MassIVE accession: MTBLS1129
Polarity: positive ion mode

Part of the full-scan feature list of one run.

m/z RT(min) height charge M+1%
105.069 7.59 5.4e3 - -
270.279 7.60 7.0e4 1 16
411.181 7.60 1.4e4 1 25
675.434 7.60 1.3e4 1 41
794.574 7.60 1.3e4 1 30
725.830 7.60 1.2e4 - -
417.199 7.60 1.1e4 - -
755.375 7.60 9.7e3 1 36
724.525 7.60 9.0e3 - -
480.346 7.60 9.3e4 1 20
760.585 7.60 7.5e4 1 30
786.600 7.60 4.7e4 - -
788.615 7.60 2.9e4 - -
759.571 7.60 2.6e4 - -
731.605 7.60 2.3e4 1 37
813.683 7.60 1.4e4 1 45
502.327 7.61 1.4e4 1 23
506.416 7.61 5.9e3 1 29
313.275 7.62 7.0e4 1 18
282.281 7.62 3.5e4 1 17
510.451 7.62 3.2e4 1 29
425.287 7.62 9.4e3 - -
544.375 7.63 6.8e3 1 36
387.182 7.66 4.8e4 1 20
369.209 7.66 4.1e4 1 19
353.233 7.66 8.4e3 - -
506.359 7.67 1.3e4 - -
368.426 7.68 6.3e4 1 23
375.228 7.68 4.8e4 - -
282.277 7.68 1.2e4 - -
443.215 7.68 8.7e3 - -
789.625 7.69 1.0e4 - -
574.383 7.69 9.7e3 1 29
755.540 7.69 6.9e3 - -
757.390 7.69 5.7e3 1 40
758.567 7.69 8.0e4 - -
319.195 7.69 6.8e4 1 16
281.247 7.69 4.6e4 - -
741.536 7.69 2.4e4 1 69
794.574 7.69 2.3e4 1 28
344.242 7.69 1.8e4 1 32
360.221 7.69 1.7e4 - -
787.604 7.69 1.5e4 - -
343.286 7.69 1.4e4 2 45
376.319 7.69 1.3e4 1 24
830.564 7.69 1.2e4 1 28
175.148 7.69 1.2e4 - -
588.533 7.69 1.1e4 1 42
161.132 7.69 1.1e4 - -
189.164 7.69 9.8e3 - -
546.353 7.69 8.5e3 1 20
193.159 7.69 8.2e3 - -
147.116 7.69 8.0e3 - -
709.584 7.69 7.8e3 1 36
163.147 7.69 7.7e3 - -
259.242 7.69 7.6e3 - -
816.590 7.69 7.6e3 1 37
179.142 7.69 7.4e3 - -
689.402 7.69 7.2e3 1 38
876.569 7.69 7.1e3 1 38
149.131 7.69 6.9e3 - -
701.359 7.69 6.5e3 1 39
495.242 7.69 5.7e3 - -
878.582 7.69 5.7e3 1 45
746.600 7.69 5.5e3 1 44
753.587 7.70 7.5e4 1 28
804.549 7.70 7.3e4 1 33
325.212 7.70 5.8e4 1 14
725.830 7.70 5.4e4 1 9
802.536 7.70 4.9e4 1 35
835.664 7.70 4.5e4 1 44
768.573 7.70 3.3e4 - -
756.548 7.70 3.0e4 1 31
666.483 7.70 2.8e4 1 29
707.377 7.70 2.4e4 1 33
794.567 7.70 2.3e4 1 29
793.545 7.70 2.2e4 - -
828.550 7.70 2.1e4 1 34
393.200 7.70 1.9e4 1 18
639.390 7.70 1.7e4 1 33
848.543 7.70 1.7e4 1 38
766.568 7.70 1.4e4 1 28
303.217 7.70 8.8e3 1 29
752.541 7.70 8.6e3 - -
790.562 7.70 8.4e3 1 25
461.189 7.70 8.3e3 - -
764.552 7.70 8.1e3 1 35
627.433 7.70 7.8e3 1 41
792.585 7.70 7.4e3 - -
207.173 7.70 7.3e3 - -
744.559 7.70 6.3e3 - -
778.540 7.70 6.2e3 - -
133.101 7.70 6.1e3 - -
775.365 7.70 6.0e3 - -
543.478 7.70 5.7e3 - -
743.557 7.70 5.6e3 - -
455.170 7.70 5.5e3 - -
334.165 7.70 5.3e3 - -
341.162 7.70 1.1e4 - -
182.962 7.70 7.0e3 - -
941.607 7.70 6.9e3 1 56
361.235 7.71 2.0e4 - -
796.523 7.71 8.3e3 1 38
335.162 7.71 6.8e3 - -
900.567 7.71 6.6e3 1 45
532.368 7.71 6.5e4 1 22
554.333 7.71 1.5e4 1 26
247.241 7.72 7.7e3 - -
379.283 7.72 7.0e3 - -
339.290 7.72 5.3e4 1 19
357.299 7.72 3.3e4 1 18
265.253 7.72 2.2e4 1 17
441.251 7.72 7.4e3 1 24
406.265 7.72 6.3e3 - -
429.297 7.73 2.7e4 1 20
407.315 7.73 1.6e4 1 22
546.487 7.73 7.2e3 1 36
713.443 7.73 5.8e3 1 44
205.632 7.74 5.6e3 2 32
415.236 7.74 2.7e4 1 19
353.264 7.74 1.9e4 - -
649.471 7.74 7.8e3 1 36
354.281 7.74 6.4e3 1 29
185.116 7.75 8.6e3 2 12
350.258 7.75 6.8e3 2 41
399.257 7.75 6.0e3 - -
125.083 7.78 8.3e3 - -
554.322 7.79 7.8e3 1 26
492.346 7.79 6.0e3 - -
510.355 7.79 7.0e4 1 22
210.127 7.80 6.1e3 1 17
125.085 7.80 9.0e3 - -
574.384 7.81 2.9e4 1 24
584.470 7.81 6.4e3 1 34
552.401 7.81 6.6e4 1 23
104.106 7.81 9.0e3 - -
375.228 7.82 4.8e4 - -
331.262 7.82 4.3e4 1 20
387.182 7.82 2.3e4 1 21
369.210 7.82 7.3e3 1 23
752.540 7.82 5.3e3 - -
425.275 7.83 8.2e3 1 30
540.448 7.83 7.2e3 1 28
379.283 7.83 9.0e4 1 17
265.253 7.83 7.3e4 1 17
441.254 7.83 3.4e4 1 22
247.241 7.83 2.5e4 1 18
376.273 7.83 1.5e4 2 49
362.238 7.83 6.8e3 - -
536.370 7.84 5.2e4 - -
558.352 7.84 1.8e4 1 25
538.344 7.84 8.2e3 - -
578.417 7.85 1.7e4 1 23
494.316 7.85 9.1e3 - -
496.419 7.85 5.4e3 1 28
363.182 7.86 7.8e4 1 18
351.226 7.86 2.1e4 1 16
345.210 7.86 1.3e4 1 21
600.400 7.86 9.4e3 1 29
495.246 7.86 8.7e3 1 24
366.188 7.86 7.5e3 - -
573.440 7.87 1.4e4 - -
457.349 7.87 7.1e3 1 32
613.428 7.87 6.0e3 - -
752.523 7.87 5.7e3 - -
433.270 7.87 1.2e4 1 25
248.062 7.87 5.6e3 - -
371.102 7.88 1.3e4 1 29
355.067 7.88 9.5e3 1 30
559.130 7.88 1.8e4 1 41
539.346 7.88 1.4e4 1 27
100.957 7.88 7.3e3 - -
512.502 7.89 2.6e4 1 29
473.264 7.89 2.0e4 - -
91.505 7.89 1.5e4 - -
165.990 7.89 1.2e4 - -
100.957 7.89 7.3e3 - -
142.988 7.90 7.8e3 - -
488.357 7.92 3.9e4 1 22
99.513 7.92 1.3e4 - -
141.984 7.92 5.2e4 - -
532.385 7.93 5.8e4 1 25
90.508 7.93 4.2e4 - -
98.961 7.93 1.9e4 - -
444.332 7.94 2.0e4 - -
620.436 7.94 4.9e4 - -
143.959 7.94 1.2e4 - -
140.995 7.95 1.7e4 - -
428.335 7.95 9.4e3 1 27
576.409 7.96 6.1e4 1 26
184.986 7.96 2.3e4 1 7
621.440 7.96 1.4e4 - -
118.122 7.96 1.1e4 - -
472.363 7.96 8.0e3 - -
217.104 7.97 8.2e3 - -
623.309 7.98 5.3e3 1 30
538.328 7.99 3.7e4 1 22
494.586 7.99 2.8e4 - -
322.347 7.99 7.0e3 1 24
536.405 7.99 1.2e4 - -
354.283 8.00 6.4e3 - -
125.986 8.01 2.4e4 - -
284.297 8.01 1.7e4 - -
332.332 8.01 1.1e4 - -
310.312 8.01 7.5e3 - -
280.095 8.01 7.0e3 - -
366.375 8.01 5.4e3 - -
542.357 8.02 8.6e4 1 21
198.185 8.02 6.3e4 - -
333.280 8.02 4.4e4 1 19
389.198 8.02 4.0e4 1 20
377.242 8.02 2.8e4 1 19
564.340 8.02 1.5e4 1 32
371.227 8.02 6.8e3 1 37
697.796 8.02 5.8e3 - -
562.421 8.02 9.2e3 1 31
713.498 8.03 8.1e3 1 38
229.139 8.03 6.6e3 - -
338.342 8.04 9.3e4 1 20
422.301 8.04 6.4e3 - -
217.107 8.04 6.8e3 - -
757.549 8.04 5.3e3 - -
118.122 8.05 1.0e4 - -
111.020 8.06 5.3e3 - -
564.441 8.09 2.4e4 1 28
395.219 8.10 4.9e4 1 19
586.420 8.10 4.2e4 1 28
560.407 8.10 1.2e4 - -
354.195 8.10 8.1e3 - -
765.517 8.10 7.9e3 - -
449.141 8.10 5.6e3 - -
803.533 8.10 7.5e3 - -
848.548 8.11 1.1e4 - -
546.392 8.13 4.6e4 1 25
540.534 8.13 2.0e4 1 31
450.290 8.14 9.8e3 1 20
584.403 8.14 7.6e3 1 30
568.376 8.15 3.3e4 1 25
697.793 8.15 2.5e4 - -
625.393 8.15 2.4e4 1 33
339.182 8.15 1.8e4 1 18
793.546 8.15 1.7e4 - -
610.420 8.15 1.7e4 1 30
796.523 8.15 1.3e4 1 36
638.451 8.15 1.2e4 1 31
728.561 8.15 1.1e4 - -
327.226 8.15 8.0e3 1 22
588.434 8.15 6.4e3 1 31
756.551 8.15 7.2e4 1 27
802.536 8.15 6.7e4 1 35
725.830 8.15 6.6e4 1 13
437.201 8.15 6.4e4 1 17
753.588 8.15 6.0e4 - -
723.814 8.15 5.4e4 1 13
493.313 8.15 5.3e4 - -
835.665 8.15 4.7e4 1 40
537.340 8.15 4.5e4 - -
664.465 8.15 4.4e4 1 29
766.569 8.15 4.1e4 1 33
581.367 8.15 3.8e4 1 26
405.261 8.15 3.8e4 - -
794.577 8.15 3.2e4 1 28
380.208 8.15 3.1e4 1 20
666.482 8.15 2.9e4 1 31
413.266 8.15 2.4e4 1 21
265.253 8.15 2.2e4 1 19
742.543 8.15 2.1e4 1 31
741.533 8.15 2.0e4 - -
854.566 8.15 1.9e4 1 39
415.220 8.15 1.8e4 1 18
495.246 8.15 1.7e4 1 21
780.837 8.15 1.6e4 - -
782.851 8.15 1.3e4 - -
850.554 8.15 1.3e4 1 33
816.588 8.15 1.3e4 1 32
790.554 8.15 1.3e4 - -
764.552 8.15 1.2e4 - -
739.516 8.15 1.2e4 - -
726.040 8.15 9.9e3 - -
900.570 8.15 7.3e3 1 43
724.026 8.15 7.2e3 - -
774.540 8.15 7.0e3 1 36
709.580 8.15 7.0e3 1 30
876.568 8.15 6.5e3 1 41
393.238 8.15 6.2e3 - -
457.401 8.15 5.9e3 1 30
878.582 8.15 5.7e3 1 51
711.410 8.15 5.6e3 1 36
828.550 8.16 9.4e4 1 37
752.525 8.16 7.0e4 - -
449.288 8.16 4.8e4 - -
754.537 8.16 3.2e4 1 37
848.544 8.16 1.8e4 1 34
791.534 8.16 1.8e4 - -
184.072 8.16 1.6e4 - -
792.584 8.16 1.1e4 - -
301.076 8.16 1.1e4 1 18
770.505 8.16 9.7e3 1 38
740.538 8.16 9.1e3 - -
730.538 8.16 8.0e3 - -
743.559 8.16 6.7e3 - -
751.568 8.16 6.3e3 - -
858.595 8.16 6.2e3 1 38
721.476 8.16 5.9e3 - -
707.572 8.16 5.8e3 - -
872.538 8.16 5.5e3 - -
494.317 8.17 1.0e4 - -
236.073 8.18 5.7e3 - -
612.436 8.20 1.7e4 1 28
590.453 8.21 8.6e3 1 32
351.289 8.23 1.0e4 1 23
681.576 8.23 5.5e3 1 48
473.300 8.24 4.2e4 1 21
284.295 8.24 3.5e4 1 17
451.317 8.24 1.6e4 1 23
383.205 8.24 1.1e4 - -
651.571 8.24 6.3e3 1 39
651.565 8.25 5.8e3 1 43
357.137 8.26 8.3e3 - -
354.284 8.27 7.3e3 - -
768.556 8.27 7.0e3 - -
719.631 8.28 1.0e4 1 47
199.188 8.28 7.8e3 - -
194.153 8.29 1.7e4 - -
229.139 8.29 8.2e3 - -
336.325 8.30 1.8e4 1 21
568.427 8.31 1.1e4 1 38
494.566 8.32 8.7e3 1 35
748.527 8.32 7.8e3 - -
428.335 8.33 7.8e3 - -
472.363 8.34 7.0e3 - -
341.304 8.38 2.1e4 1 18
633.151 8.40 7.2e3 1 57
425.215 8.40 8.9e3 1 22
229.139 8.42 8.8e3 - -
299.140 8.44 1.2e4 1 15
585.270 8.44 5.6e3 1 34
538.338 8.44 5.4e3 - -
584.262 8.44 5.3e3 - -
776.588 8.46 9.5e3 1 30
732.560 8.47 2.0e4 1 34
737.517 8.47 6.2e3 1 35
688.536 8.49 3.0e4 1 34
693.491 8.49 1.1e4 1 37
284.296 8.51 1.8e4 1 21
312.327 8.51 9.1e3 - -
366.374 8.51 7.4e3 - -
644.508 8.51 3.6e4 1 33
649.464 8.51 2.3e4 1 36
450.289 8.51 7.1e3 - -
406.266 8.51 6.1e3 - -
247.167 8.52 5.7e3 - -
605.436 8.52 3.7e4 1 33
600.482 8.52 3.5e4 1 30
561.412 8.53 4.6e4 1 28
556.458 8.53 2.8e4 1 31
584.489 8.53 1.1e4 1 31
427.304 8.53 7.9e3 - -
628.510 8.53 6.8e3 1 38
149.081 8.53 5.5e3 - -
517.386 8.53 4.0e4 1 26
473.360 8.53 1.7e4 1 24
540.461 8.53 1.3e4 1 33
522.598 8.54 1.4e4 1 37
217.104 8.54 1.0e4 - -
512.428 8.54 9.4e3 1 30
685.436 8.54 1.9e4 - -
663.454 8.55 4.2e4 - -
354.280 8.55 5.3e3 - -
708.509 8.55 4.8e4 1 39
166.106 8.55 7.4e3 - -
686.438 8.56 7.7e3 - -
110.071 8.56 6.1e3 - -
229.139 8.58 1.0e4 - -
423.344 8.58 6.0e3 1 27
391.285 8.60 9.1e4 1 22
413.474 8.60 3.2e4 1 4
149.023 8.60 1.5e4 - -
429.240 8.61 9.2e3 1 27
808.582 8.66 9.2e4 1 37
780.551 8.66 2.1e4 - -
463.219 8.66 6.4e3 1 19
830.566 8.67 5.9e4 1 43
441.236 8.67 9.6e3 1 21
804.840 8.67 8.5e3 - -
872.538 8.67 8.2e3 1 42
889.527 8.67 6.3e3 1 41
538.343 8.67 5.9e3 - -
820.525 8.67 5.4e3 1 42
220.023 8.68 6.1e3 1 15
459.302 8.69 1.3e4 1 28
234.040 8.71 2.2e4 - -
321.315 8.76 2.2e4 1 21
338.673 8.77 1.2e4 - -
550.628 8.80 7.9e3 1 39
229.142 8.83 7.4e3 - -
312.325 8.85 1.9e4 1 20
441.297 8.88 1.2e4 1 29
419.314 8.88 8.0e3 1 27
520.508 8.95 8.5e3 1 33
